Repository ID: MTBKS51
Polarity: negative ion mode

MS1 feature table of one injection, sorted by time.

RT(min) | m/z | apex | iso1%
4.91 | 518.139 | 6.8e1 | -
4.91 | 695.143 | 6.8e1 | 49
4.91 | 807.301 | 6.0e1 | 39
4.91 | 748.063 | 6.0e1 | -
4.91 | 203.073 | 4.2e1 | -
4.91 | 1077.156 | 3.8e1 | -
4.91 | 617.046 | 3.1e1 | -
4.91 | 170.834 | 2.8e1 | -
4.91 | 398.961 | 2.6e1 | -
4.91 | 1807.218 | 2.4e1 | -
4.91 | 576.831 | 1.8e1 | -
4.92 | 357.135 | 6.6e1 | -
4.92 | 563.135 | 4.6e1 | -
4.92 | 433.118 | 2.9e1 | -
4.92 | 422.996 | 2.8e1 | -
4.92 | 168.838 | 1.7e1 | -
4.92 | 823.292 | 1.6e1 | -
4.92 | 726.054 | 1.5e1 | -
4.93 | 499.913 | 5.3e1 | -
4.93 | 342.105 | 3.8e1 | -
4.93 | 699.127 | 3.6e1 | -
4.93 | 172.834 | 2.8e1 | -
4.93 | 489.946 | 2.4e1 | -
4.93 | 379.029 | 1.5e1 | -
4.94 | 766.027 | 4.9e1 | 66
4.94 | 463.140 | 4.0e1 | -
4.94 | 183.018 | 1.9e1 | -
4.95 | 455.034 | 5.0e1 | -
4.95 | 351.007 | 2.8e1 | -
4.96 | 137.009 | 4.7e1 | -
4.96 | 180.071 | 1.8e1 | -
4.96 | 763.289 | 1.6e1 | -
4.96 | 768.029 | 5.8e1 | -
4.96 | 763.036 | 1.2e1 | -
4.97 | 743.075 | 5.9e1 | -
4.97 | 885.049 | 2.5e1 | -
4.97 | 115.921 | 1.7e1 | -
4.97 | 792.004 | 1.2e1 | -
4.97 | 433.989 | 9.1e0 | -
4.98 | 134.018 | 4.9e1 | -
